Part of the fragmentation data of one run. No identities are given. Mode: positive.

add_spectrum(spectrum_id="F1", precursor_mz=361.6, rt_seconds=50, peaks=[(344.0,999),(320.6,927),(308.9,912),(329.3,883),(330.9,840),(337.6,840),(285.6,811),(344.6,811),(323.3,796),(105.0,782)])

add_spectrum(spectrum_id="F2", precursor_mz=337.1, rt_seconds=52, peaks=[(337.1,999),(298.9,333),(279.2,289),(337.0,279),(219.1,240),(157.1,235),(311.3,229),(191.1,218),(235.0,218),(337.2,207)])

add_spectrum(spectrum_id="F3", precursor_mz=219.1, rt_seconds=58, peaks=[(217.1,999),(219.1,946),(173.0,714),(209.1,383),(207.1,338),(175.8,330),(171.0,315),(113.0,308),(218.9,308),(145.1,300)])

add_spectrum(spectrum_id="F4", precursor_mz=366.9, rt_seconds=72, peaks=[(365.1,999),(328.3,446),(318.9,333),(322.3,327),(341.3,320),(82.1,314),(173.0,289),(337.9,270),(161.1,264),(341.6,245)])

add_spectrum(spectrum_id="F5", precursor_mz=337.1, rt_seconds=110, peaks=[(337.1,999),(257.4,291),(203.9,242),(337.0,212),(282.9,206),(74.8,200),(131.0,194),(335.1,133),(332.8,103)])

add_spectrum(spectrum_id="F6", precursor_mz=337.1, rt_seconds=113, peaks=[(337.1,999),(287.1,287),(236.5,274),(201.0,246),(293.0,246),(293.2,246),(125.5,240),(292.2,240),(134.9,192),(294.2,178)])

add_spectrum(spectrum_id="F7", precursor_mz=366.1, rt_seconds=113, peaks=[(366.1,999),(301.2,532),(92.8,479),(243.0,436),(364.2,425),(341.2,393),(231.1,319),(325.1,319),(286.6,308),(159.9,298)])

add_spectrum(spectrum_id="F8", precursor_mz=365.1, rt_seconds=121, peaks=[(365.1,999),(233.1,195),(321.2,177),(232.5,164),(363.3,164),(266.3,145),(364.9,132),(365.2,123),(275.9,100),(304.1,95)])

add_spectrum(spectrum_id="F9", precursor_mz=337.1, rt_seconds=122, peaks=[(337.1,999),(313.9,362),(293.3,283),(286.1,270),(257.9,260),(241.4,232),(168.0,205),(237.2,205),(156.1,200),(331.2,200)])

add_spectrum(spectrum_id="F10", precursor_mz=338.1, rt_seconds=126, peaks=[(338.1,999),(198.6,666),(320.6,655),(335.3,597),(273.2,528),(300.9,528),(279.1,517),(296.2,517),(256.9,494),(307.9,482)])

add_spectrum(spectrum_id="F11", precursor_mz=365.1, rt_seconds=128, peaks=[(365.1,999),(88.1,296),(365.5,269),(365.2,236),(321.9,225),(277.1,220),(331.5,220),(189.1,214),(280.1,214),(248.8,203)])

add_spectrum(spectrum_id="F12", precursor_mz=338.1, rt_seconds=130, peaks=[(338.1,999),(324.2,582),(159.7,571),(314.2,538),(331.2,527),(151.0,494),(265.0,494),(183.2,450),(313.2,439),(122.4,428)])

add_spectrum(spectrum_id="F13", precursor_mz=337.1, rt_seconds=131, peaks=[(337.1,999),(281.2,142),(212.9,131),(315.6,131),(168.9,111),(300.6,99),(279.6,96),(300.9,94),(210.0,83),(242.9,81)])

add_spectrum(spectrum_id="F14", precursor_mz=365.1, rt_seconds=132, peaks=[(365.1,999),(326.6,205),(326.3,182),(363.3,178),(347.3,158),(350.3,130),(365.3,130),(307.6,126),(251.1,122),(365.2,118)])

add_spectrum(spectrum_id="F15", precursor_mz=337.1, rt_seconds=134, peaks=[(337.1,999),(97.1,244),(131.3,184),(195.3,184),(223.1,167),(294.2,167),(116.0,159),(225.2,154),(245.0,150),(249.4,124)])

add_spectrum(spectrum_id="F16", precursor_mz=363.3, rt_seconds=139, peaks=[(318.6,999),(304.1,979),(253.1,897),(329.7,816),(335.2,816),(325.2,734),(361.3,734),(221.1,714),(338.5,714),(255.2,694)])

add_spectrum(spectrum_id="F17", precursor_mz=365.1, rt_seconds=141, peaks=[(365.1,999),(228.9,349),(363.2,294),(365.2,267),(305.2,246),(363.3,226),(159.4,219),(205.9,212),(365.0,212),(306.3,198)])

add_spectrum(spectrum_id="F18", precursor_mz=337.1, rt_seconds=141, peaks=[(337.1,999),(110.4,326),(198.1,277),(201.1,271),(337.2,217),(256.9,201),(319.9,195),(246.9,174),(315.1,163),(300.8,141)])

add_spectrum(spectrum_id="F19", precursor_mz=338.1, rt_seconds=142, peaks=[(338.1,999),(279.6,482),(136.5,456),(223.0,456),(303.1,439),(280.9,405),(309.0,379),(168.9,362),(142.3,353),(127.6,344)])

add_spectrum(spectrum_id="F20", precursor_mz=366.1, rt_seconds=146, peaks=[(366.1,999),(307.7,535),(287.6,523),(323.1,500),(208.9,488),(323.2,476),(212.7,464),(253.0,440),(129.2,428),(307.2,345)])

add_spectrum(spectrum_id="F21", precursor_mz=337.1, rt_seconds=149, peaks=[(337.1,999),(264.2,222),(245.0,196),(299.1,196),(337.2,166),(236.3,122),(297.3,100),(317.2,100),(298.9,41)])

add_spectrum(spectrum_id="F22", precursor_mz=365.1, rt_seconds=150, peaks=[(365.1,999),(280.9,228),(292.9,228),(277.2,223),(290.6,219),(268.4,211),(287.1,202),(317.0,190),(207.4,185),(344.6,177)])

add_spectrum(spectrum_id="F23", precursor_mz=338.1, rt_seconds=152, peaks=[(338.1,999),(254.9,784),(301.9,769),(274.4,692),(317.2,692),(223.1,646),(299.1,646),(311.2,615),(338.3,599),(278.1,584)])

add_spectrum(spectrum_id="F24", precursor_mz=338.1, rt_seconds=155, peaks=[(338.1,999),(122.3,588),(297.7,566),(294.2,555),(264.9,544),(221.0,522),(295.1,500),(338.3,444),(240.9,422),(294.9,411)])

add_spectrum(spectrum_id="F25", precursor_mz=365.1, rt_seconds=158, peaks=[(365.1,999),(324.6,225),(351.1,208),(306.9,190),(332.6,186),(361.5,183),(280.2,179),(283.4,162),(363.2,162),(314.2,151)])

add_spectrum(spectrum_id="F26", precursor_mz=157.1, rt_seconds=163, peaks=[(157.1,999),(142.0,272),(125.0,261),(139.1,255),(155.1,255),(128.1,250),(107.0,244),(132.9,244),(147.0,244),(155.0,244)])

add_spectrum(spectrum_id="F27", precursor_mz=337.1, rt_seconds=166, peaks=[(337.1,999),(196.0,184),(337.1,173),(234.9,169),(331.1,169),(241.3,162),(335.2,162),(95.1,158),(321.2,158),(169.6,154)])

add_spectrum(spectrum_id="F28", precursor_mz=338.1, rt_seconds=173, peaks=[(338.1,999),(321.3,419),(288.5,353),(295.2,346),(299.9,346),(267.6,306),(303.2,266),(318.9,266),(97.0,253),(338.1,240)])

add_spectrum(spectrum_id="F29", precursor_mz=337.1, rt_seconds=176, peaks=[(337.1,999),(226.9,123),(269.4,113),(225.5,102),(279.6,100),(157.3,96),(283.0,92),(322.2,92),(158.2,90),(322.1,90)])

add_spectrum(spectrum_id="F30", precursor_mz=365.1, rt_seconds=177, peaks=[(365.1,999),(121.2,115),(121.7,110),(347.2,106),(365.0,96),(208.0,86),(359.3,86),(365.2,86),(180.3,82),(294.9,79)])

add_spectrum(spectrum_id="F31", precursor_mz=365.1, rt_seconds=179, peaks=[(365.1,999),(251.0,195),(297.1,184),(124.4,181),(325.9,177),(328.9,163),(233.1,149),(313.7,145),(196.1,142),(325.2,135)])

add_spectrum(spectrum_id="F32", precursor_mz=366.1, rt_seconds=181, peaks=[(366.1,999),(295.9,771),(243.1,683),(243.9,670),(314.6,632),(364.2,594),(366.2,556),(212.0,468),(349.0,468),(297.5,455)])

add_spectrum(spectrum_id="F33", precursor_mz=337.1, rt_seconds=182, peaks=[(337.1,999),(261.0,253),(184.2,189),(335.2,167),(234.3,141),(171.0,133),(114.2,120),(104.4,107),(277.0,99),(218.7,81)])

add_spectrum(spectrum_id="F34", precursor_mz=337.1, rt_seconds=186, peaks=[(337.1,999),(292.5,224),(259.9,166),(314.1,163),(337.0,163),(219.1,150),(331.9,144),(225.1,128),(151.1,125),(334.2,118)])

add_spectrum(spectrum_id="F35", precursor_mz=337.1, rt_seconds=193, peaks=[(337.1,999),(258.0,154),(335.2,147),(245.9,144),(276.2,139),(204.1,137),(124.5,122),(183.9,119),(328.2,119),(315.1,112)])

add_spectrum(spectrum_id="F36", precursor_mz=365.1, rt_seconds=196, peaks=[(365.1,999),(331.0,200),(339.5,139),(345.2,136),(233.1,120),(341.9,118),(364.8,115),(336.9,110),(295.1,107),(301.9,107)])

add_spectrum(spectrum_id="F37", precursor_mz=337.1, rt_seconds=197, peaks=[(337.1,999),(182.7,136),(335.1,117),(127.0,110),(155.6,110),(262.9,102),(277.9,99),(332.5,99),(146.5,91),(279.0,89)])

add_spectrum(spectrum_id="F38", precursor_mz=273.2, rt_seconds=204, peaks=[(273.2,999),(139.0,337),(146.0,331),(102.0,306),(271.2,281),(135.1,269),(255.1,244),(148.4,231),(187.8,231),(229.0,231)])

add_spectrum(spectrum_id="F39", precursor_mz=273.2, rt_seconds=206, peaks=[(273.2,999),(248.0,224),(106.1,212),(135.0,184),(230.0,184),(271.2,163),(140.9,155),(167.1,147),(205.0,143),(233.0,139)])

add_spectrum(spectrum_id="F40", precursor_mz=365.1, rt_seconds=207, peaks=[(365.1,999),(130.9,158),(220.6,143),(233.1,143),(365.2,130),(88.1,127),(204.1,115),(295.5,115),(271.0,105),(181.2,102)])

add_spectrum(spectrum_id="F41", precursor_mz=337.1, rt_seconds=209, peaks=[(337.1,999),(303.5,195),(218.0,187),(312.1,155),(322.9,151),(169.1,143),(169.0,139),(337.0,139),(213.0,135),(183.7,127)])

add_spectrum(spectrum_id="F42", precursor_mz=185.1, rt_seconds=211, peaks=[(185.1,999),(126.0,599),(143.0,441),(127.3,413),(183.1,386),(151.6,358),(142.0,351),(185.1,351),(185.1,351),(115.0,338)])

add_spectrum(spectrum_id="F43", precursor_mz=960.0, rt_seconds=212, peaks=[(960.0,999),(920.4,152),(954.2,148),(759.7,140),(295.6,128),(380.8,128),(848.0,128),(905.2,128),(957.9,124),(958.0,124)])

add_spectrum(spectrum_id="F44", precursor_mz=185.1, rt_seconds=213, peaks=[(185.1,999),(155.0,229),(162.0,209),(185.1,209),(89.9,205),(172.0,205),(149.0,197),(164.1,197),(151.0,192),(142.9,176)])

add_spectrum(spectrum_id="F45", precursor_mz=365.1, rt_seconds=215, peaks=[(365.1,999),(203.2,161),(280.4,159),(304.7,153),(314.2,122),(230.0,120),(282.4,120),(165.0,117),(269.1,111),(133.2,109)])

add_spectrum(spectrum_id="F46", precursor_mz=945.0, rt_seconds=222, peaks=[(849.3,999),(739.9,944),(945.0,888),(363.1,869),(851.4,814),(604.8,592),(895.1,573),(771.2,555),(868.7,555),(901.0,518)])

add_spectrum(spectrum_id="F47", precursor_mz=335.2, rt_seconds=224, peaks=[(150.1,999),(222.1,999),(281.7,943),(256.6,925),(232.9,888),(276.9,870),(308.5,851),(313.6,833),(130.2,759),(265.1,684)])

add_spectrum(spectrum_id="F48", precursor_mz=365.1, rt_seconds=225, peaks=[(365.1,999),(296.4,148),(253.6,137),(200.4,106),(325.1,101),(312.0,99),(114.9,93),(340.9,90),(178.1,86),(339.2,84)])

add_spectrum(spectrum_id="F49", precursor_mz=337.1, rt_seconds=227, peaks=[(337.1,999),(249.0,111),(125.0,104),(337.1,102),(335.2,100),(317.2,98),(335.2,98),(144.9,96),(335.2,94),(131.3,89)])

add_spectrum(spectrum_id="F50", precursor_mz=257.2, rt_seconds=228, peaks=[(257.2,999),(214.0,362),(237.1,330),(257.1,330),(257.1,274),(175.3,266),(236.0,89),(92.7,40)])

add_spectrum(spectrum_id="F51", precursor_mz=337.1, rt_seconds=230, peaks=[(337.1,999),(335.2,165),(303.2,146),(245.5,142),(263.0,142),(335.3,142),(337.0,142),(193.8,136),(335.2,132),(279.2,116)])

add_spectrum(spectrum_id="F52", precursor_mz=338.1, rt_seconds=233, peaks=[(338.1,999),(314.9,369),(331.5,361),(321.0,352),(202.1,328),(169.5,319),(251.1,319),(258.0,287),(259.6,279),(321.3,279)])

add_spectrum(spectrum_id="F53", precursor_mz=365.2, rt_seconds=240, peaks=[(365.1,999),(191.0,200),(365.2,171),(231.5,154),(316.7,154),(243.3,150),(259.9,146),(340.9,146),(363.2,146),(302.3,137)])

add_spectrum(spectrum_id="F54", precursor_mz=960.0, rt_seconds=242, peaks=[(960.0,999),(821.3,421),(874.1,359),(400.8,336),(872.2,336),(826.3,328),(728.9,297),(807.4,297),(712.3,289),(135.1,281)])

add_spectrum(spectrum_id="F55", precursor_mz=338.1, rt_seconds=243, peaks=[(338.1,999),(195.2,471),(212.2,451),(212.5,442),(292.9,442),(251.4,432),(105.5,404),(112.4,394),(283.0,394),(336.1,394)])

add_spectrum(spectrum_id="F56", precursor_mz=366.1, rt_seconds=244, peaks=[(366.1,999),(331.6,718),(365.8,696),(357.2,685),(125.3,617),(348.1,573),(283.1,550),(342.2,550),(360.7,528),(364.5,516)])

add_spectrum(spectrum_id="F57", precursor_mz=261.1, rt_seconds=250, peaks=[(261.1,999),(219.9,483),(100.0,472),(237.9,472),(203.1,384),(171.0,373),(174.1,373),(261.1,307),(81.6,55)])

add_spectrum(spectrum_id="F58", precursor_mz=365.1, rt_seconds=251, peaks=[(365.1,999),(305.6,185),(276.5,181),(255.0,163),(106.0,152),(307.3,148),(350.1,141),(233.2,130),(305.2,130),(268.1,87)])

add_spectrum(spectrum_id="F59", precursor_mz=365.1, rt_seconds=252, peaks=[(365.1,999),(134.9,153),(334.6,151),(156.3,149),(166.6,142),(329.1,123),(214.9,116),(278.7,114),(365.0,109),(132.8,105)])

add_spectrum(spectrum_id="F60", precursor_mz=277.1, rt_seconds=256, peaks=[(157.1,999),(203.1,650),(101.5,312),(193.0,296),(157.0,291),(232.9,285),(115.0,280),(158.1,259),(92.5,254),(111.0,248)])

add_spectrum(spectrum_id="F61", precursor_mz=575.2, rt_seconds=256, peaks=[(299.1,999),(300.1,263),(141.1,126),(286.5,124),(218.9,111),(268.5,111),(301.1,111),(298.4,106),(460.9,100),(573.3,95)])

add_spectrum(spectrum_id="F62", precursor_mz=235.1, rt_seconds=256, peaks=[(235.1,999),(201.0,476),(197.0,409),(233.0,409),(163.1,323),(209.0,285),(167.0,266),(230.0,247),(232.7,152),(83.8,133)])

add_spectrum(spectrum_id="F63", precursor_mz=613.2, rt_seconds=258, peaks=[(299.1,999),(285.0,295),(190.3,275),(262.3,275),(337.1,275),(412.8,275),(296.6,269),(415.8,256),(559.4,256),(475.6,243)])

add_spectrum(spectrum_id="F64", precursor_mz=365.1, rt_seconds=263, peaks=[(365.1,999),(283.5,130),(258.9,119),(345.1,112),(121.1,106),(320.2,106),(169.0,104),(112.5,102),(290.3,102),(157.0,95)])

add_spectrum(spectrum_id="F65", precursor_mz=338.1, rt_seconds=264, peaks=[(338.1,999),(190.3,464),(252.9,464),(296.6,437),(76.5,392),(338.3,330),(323.2,321),(249.6,303),(138.7,294),(336.2,285)])

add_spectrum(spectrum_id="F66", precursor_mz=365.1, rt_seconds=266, peaks=[(365.1,999),(311.5,168),(304.5,159),(365.3,156),(177.1,152),(340.9,146),(131.0,134),(320.9,128),(271.0,115),(363.2,115)])

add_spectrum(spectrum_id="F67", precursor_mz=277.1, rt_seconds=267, peaks=[(277.1,999),(203.1,262),(157.0,250),(159.1,189),(237.0,183),(230.0,161),(168.0,158),(177.0,140),(78.2,131),(200.0,128)])

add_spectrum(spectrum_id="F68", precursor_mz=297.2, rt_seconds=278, peaks=[(297.2,999),(295.2,688),(236.9,558),(203.9,506),(247.6,480),(250.9,480),(297.2,454),(272.6,415),(257.3,389),(115.0,376)])

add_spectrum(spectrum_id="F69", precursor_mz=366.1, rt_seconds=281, peaks=[(323.2,999),(124.3,962),(83.0,740),(89.8,666),(311.9,666),(366.1,611),(154.1,592),(364.2,574),(274.9,555),(203.5,462)])

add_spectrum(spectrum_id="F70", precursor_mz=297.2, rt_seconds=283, peaks=[(297.2,999),(297.3,266),(106.0,262),(150.2,262),(147.7,253),(206.1,240),(109.2,196),(94.8,192),(164.3,188),(275.3,179)])

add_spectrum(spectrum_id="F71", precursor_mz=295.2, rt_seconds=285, peaks=[(276.7,999),(254.7,864),(227.6,851),(277.2,770),(251.0,729),(277.7,648),(211.5,635),(261.1,621),(148.4,607),(286.7,580)])

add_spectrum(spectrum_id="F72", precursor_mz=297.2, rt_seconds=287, peaks=[(297.2,999),(297.2,487),(136.3,312),(129.7,306),(296.8,306),(239.2,300),(277.6,293),(221.1,281),(249.6,281),(151.9,275)])

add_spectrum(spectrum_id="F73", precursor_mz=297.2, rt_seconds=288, peaks=[(297.2,999),(281.0,719),(179.1,307),(297.1,247),(185.0,241),(209.0,236),(232.0,225),(157.1,214),(159.0,209),(249.0,209)])

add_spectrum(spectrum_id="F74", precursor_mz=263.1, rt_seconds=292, peaks=[(263.1,999),(223.1,285),(263.0,145),(263.1,118),(207.0,110),(225.1,110),(191.0,98),(209.0,92),(261.1,92),(111.4,81)])

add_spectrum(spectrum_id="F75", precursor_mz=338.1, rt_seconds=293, peaks=[(338.1,999),(134.1,632),(327.1,505),(279.0,471),(311.3,459),(220.0,413),(336.5,413),(236.8,402),(313.0,367),(226.1,356)])

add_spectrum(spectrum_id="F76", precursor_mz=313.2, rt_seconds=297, peaks=[(313.2,999),(149.1,184),(251.0,143),(311.2,124),(258.2,102),(311.1,102),(313.1,100),(207.0,96),(270.2,90),(148.8,86)])

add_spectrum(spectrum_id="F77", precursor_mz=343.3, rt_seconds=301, peaks=[(240.2,999),(163.1,363),(341.3,208),(317.7,197),(105.0,193),(343.3,189),(276.1,185),(315.9,185),(241.2,170),(324.9,166)])

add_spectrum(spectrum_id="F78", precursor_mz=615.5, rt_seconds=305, peaks=[(615.5,999),(581.5,586),(598.5,579),(539.1,376),(563.4,346),(596.5,346),(579.8,338),(485.1,330),(472.7,323),(582.5,323)])

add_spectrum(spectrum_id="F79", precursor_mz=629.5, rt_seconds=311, peaks=[(629.5,999),(612.5,616),(595.5,451),(595.5,388),(596.5,349),(613.5,320),(578.5,291),(495.0,286),(301.8,257),(497.7,257)])

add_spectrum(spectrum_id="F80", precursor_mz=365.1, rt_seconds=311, peaks=[(365.1,999),(160.2,185),(157.3,182),(232.6,182),(159.0,154),(253.1,143),(302.2,133),(363.2,122),(165.0,119),(352.8,115)])

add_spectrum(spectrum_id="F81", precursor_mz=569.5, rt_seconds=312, peaks=[(569.5,999),(535.4,531),(82.1,342),(381.2,335),(553.5,307),(536.5,293),(369.2,265),(455.9,265),(334.9,251),(552.4,251)])

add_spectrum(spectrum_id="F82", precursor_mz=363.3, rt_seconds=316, peaks=[(309.0,999),(121.9,847),(227.0,830),(332.0,813),(361.2,813),(349.2,762),(345.1,711),(319.7,694),(363.3,694),(252.0,677)])

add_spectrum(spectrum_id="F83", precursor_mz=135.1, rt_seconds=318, peaks=[(135.1,999),(102.0,315),(121.1,287),(133.2,103)])

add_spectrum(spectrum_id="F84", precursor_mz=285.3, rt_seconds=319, peaks=[(131.1,999),(277.2,932),(277.7,766),(276.7,633),(225.1,616),(229.1,599),(229.2,599),(256.5,599),(285.3,533),(185.2,516)])

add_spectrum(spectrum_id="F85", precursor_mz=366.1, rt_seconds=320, peaks=[(366.1,999),(328.1,690),(341.3,642),(279.2,607),(363.2,488),(135.0,476),(200.5,464),(300.9,452),(171.0,440),(184.5,345)])

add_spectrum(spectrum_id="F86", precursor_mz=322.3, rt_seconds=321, peaks=[(313.8,999),(322.3,807),(304.8,385),(314.3,273),(305.3,205),(291.3,137),(315.3,110),(296.3,102),(313.9,93),(313.6,92)])

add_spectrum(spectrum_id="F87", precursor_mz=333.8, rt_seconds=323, peaks=[(315.8,999),(94.4,740),(149.1,672),(221.1,655),(135.0,568),(332.2,568),(319.2,500),(326.3,465),(323.6,448),(233.8,344)])

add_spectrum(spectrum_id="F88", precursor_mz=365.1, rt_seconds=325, peaks=[(365.1,999),(365.2,182),(176.2,136),(285.3,121),(307.2,121),(317.3,114),(365.3,114),(339.0,108),(149.4,102),(161.0,99)])

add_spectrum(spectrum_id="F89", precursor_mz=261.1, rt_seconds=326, peaks=[(259.1,999),(261.1,939),(259.0,759),(261.1,699),(195.0,679),(218.7,639),(246.1,639),(259.2,599),(239.1,500),(230.9,340)])

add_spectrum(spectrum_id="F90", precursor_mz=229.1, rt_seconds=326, peaks=[(229.1,999),(158.5,106),(168.6,99),(191.9,84),(165.0,82),(88.1,79),(222.2,77),(167.7,76),(191.0,76),(186.6,71)])

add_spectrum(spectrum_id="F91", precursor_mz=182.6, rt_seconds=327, peaks=[(105.0,999),(119.9,486),(142.0,378),(153.0,351),(161.6,337),(183.0,324),(95.1,317),(100.9,310),(144.0,304),(75.4,256)])

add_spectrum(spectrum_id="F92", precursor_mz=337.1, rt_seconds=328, peaks=[(337.1,999),(295.2,264),(336.8,248),(209.1,191),(337.2,179),(310.8,171),(310.1,154),(240.0,146),(270.9,134),(254.9,122)])

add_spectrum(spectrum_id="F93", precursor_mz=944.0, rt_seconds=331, peaks=[(944.0,999),(860.1,275),(296.2,256),(886.6,251),(873.3,246),(893.1,241),(218.9,183),(885.6,183),(718.8,179),(918.2,179)])

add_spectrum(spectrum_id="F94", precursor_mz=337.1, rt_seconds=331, peaks=[(337.1,999),(294.6,247),(228.1,228),(80.9,223),(191.0,218),(226.9,209),(335.2,199),(155.1,179),(97.0,160),(143.1,145)])

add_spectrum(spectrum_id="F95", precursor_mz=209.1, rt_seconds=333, peaks=[(209.1,999),(105.5,162),(204.6,152),(139.0,141),(127.0,102),(207.1,81),(149.6,39)])

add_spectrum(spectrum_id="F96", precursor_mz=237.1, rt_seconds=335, peaks=[(237.1,999),(123.1,313),(133.1,274),(235.2,258),(235.2,236),(197.0,225),(130.4,220),(237.1,220),(217.4,209),(130.2,198)])

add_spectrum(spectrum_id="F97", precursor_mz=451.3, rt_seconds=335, peaks=[(237.1,999),(238.1,448),(143.7,263),(337.1,245),(230.4,237),(204.8,215),(207.0,181),(251.2,181),(188.3,177),(368.3,168)])

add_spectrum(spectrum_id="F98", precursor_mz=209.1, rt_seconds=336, peaks=[(209.1,999),(201.0,496),(206.9,325),(80.9,302),(173.8,294),(149.2,263),(207.2,256),(209.2,256),(123.1,186),(209.3,170)])

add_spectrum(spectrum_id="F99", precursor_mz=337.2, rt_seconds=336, peaks=[(337.2,999),(337.1,907),(327.8,198),(180.0,188),(319.3,188),(162.0,170),(328.3,167),(310.2,164),(98.7,153),(259.3,153)])

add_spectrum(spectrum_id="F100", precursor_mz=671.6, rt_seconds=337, peaks=[(671.6,999),(208.9,492),(135.1,437),(626.5,367),(671.7,343),(636.5,320),(654.6,312),(655.5,312),(587.2,289),(339.9,281)])

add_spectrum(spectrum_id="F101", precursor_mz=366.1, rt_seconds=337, peaks=[(366.1,999),(276.1,537),(254.9,411),(136.6,327),(349.1,319),(346.3,302),(295.3,277),(363.9,252),(238.2,235),(304.9,218)])

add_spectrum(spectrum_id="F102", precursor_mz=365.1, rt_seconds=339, peaks=[(365.1,999),(159.0,218),(254.1,175),(169.7,170),(258.9,141),(245.8,136),(365.2,108),(358.5,105),(204.9,102),(227.0,102)])

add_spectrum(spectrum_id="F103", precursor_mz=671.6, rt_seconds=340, peaks=[(671.6,999),(283.7,642),(638.5,526),(171.5,419),(189.5,384),(383.1,366),(669.3,366),(637.6,357),(654.6,357),(198.8,339)])

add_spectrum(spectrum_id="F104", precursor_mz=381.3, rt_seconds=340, peaks=[(381.3,999),(130.0,342),(313.0,322),(352.2,322),(245.1,277),(352.1,271),(381.1,264),(379.2,251),(381.2,239),(342.9,232)])

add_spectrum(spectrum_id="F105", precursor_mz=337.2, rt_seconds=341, peaks=[(337.1,999),(337.2,938),(319.3,222),(310.3,148),(328.3,148),(296.8,135),(328.8,135),(305.3,125),(318.8,125),(159.0,122)])

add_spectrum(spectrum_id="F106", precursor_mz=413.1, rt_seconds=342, peaks=[(413.1,999),(345.3,252),(388.8,228),(404.3,212),(341.2,205),(395.8,193),(396.3,193),(413.3,185),(299.1,177),(411.4,169)])

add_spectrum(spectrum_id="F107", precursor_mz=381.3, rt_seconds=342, peaks=[(381.3,999),(381.3,385),(375.3,298),(278.9,273),(365.8,273),(379.2,267),(196.0,261),(313.2,248),(333.8,248),(376.9,248)])

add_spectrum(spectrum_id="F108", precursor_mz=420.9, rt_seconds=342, peaks=[(420.9,999),(365.1,424),(319.3,359),(338.8,359),(337.1,352),(220.9,345),(323.2,345),(195.9,338),(358.8,338),(412.4,338)])

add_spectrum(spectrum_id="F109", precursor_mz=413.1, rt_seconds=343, peaks=[(413.1,999),(413.1,208),(412.9,196),(411.3,187),(162.1,174),(163.1,174),(282.1,174),(410.3,157),(324.1,149),(258.0,145)])

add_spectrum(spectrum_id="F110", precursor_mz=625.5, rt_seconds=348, peaks=[(625.5,999),(608.5,319),(609.5,275),(592.5,141),(563.5,139),(317.3,132),(211.6,123),(283.4,123),(221.3,120),(510.8,120)])

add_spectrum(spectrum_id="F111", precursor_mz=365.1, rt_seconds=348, peaks=[(365.1,999),(194.5,384),(349.2,305),(238.1,277),(304.4,271),(282.0,265),(365.2,243),(251.0,237),(361.1,237),(281.2,231)])

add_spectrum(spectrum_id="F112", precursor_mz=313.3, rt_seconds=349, peaks=[(304.8,999),(313.3,979),(305.3,521),(108.0,201),(291.3,188),(296.2,184),(149.1,181),(307.0,167),(260.7,164),(305.8,164)])

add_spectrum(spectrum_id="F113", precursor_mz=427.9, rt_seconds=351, peaks=[(427.9,999),(264.2,212),(366.3,209),(420.4,209),(288.1,205),(379.3,198),(343.6,194),(379.8,194),(419.4,194),(401.8,183)])

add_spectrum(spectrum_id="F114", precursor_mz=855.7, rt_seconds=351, peaks=[(855.8,999),(286.0,614),(609.5,602),(515.4,590),(381.1,566),(458.8,542),(580.1,518),(626.5,506),(251.9,457),(323.8,445)])

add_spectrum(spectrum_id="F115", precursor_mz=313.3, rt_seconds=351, peaks=[(304.8,999),(305.3,756),(281.8,529),(313.3,524),(296.3,367),(282.2,335),(305.8,330),(255.0,297),(292.1,297),(226.2,270)])

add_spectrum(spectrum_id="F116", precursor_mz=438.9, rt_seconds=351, peaks=[(438.9,999),(299.3,888),(438.9,809),(439.0,777),(329.2,713),(280.9,618),(437.1,618),(226.9,602),(439.2,555),(203.0,507)])

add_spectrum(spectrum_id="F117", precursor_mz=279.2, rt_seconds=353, peaks=[(279.2,999),(187.1,344),(157.1,338),(279.1,331),(149.1,324),(80.3,297),(277.2,297),(260.2,283),(104.7,270),(98.5,263)])

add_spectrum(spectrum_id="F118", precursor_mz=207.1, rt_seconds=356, peaks=[(207.1,999),(184.0,470),(138.1,290),(207.3,102),(192.2,51)])

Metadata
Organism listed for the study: Homo sapiens
Acquired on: maXis
Study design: Skin swabs from many body sites of two healthy volunteers were analysed by LC-MS/MS to map the molecular composition of the skin surface in 3D. Beauty products used by the subjects and blanks are also included.
Study: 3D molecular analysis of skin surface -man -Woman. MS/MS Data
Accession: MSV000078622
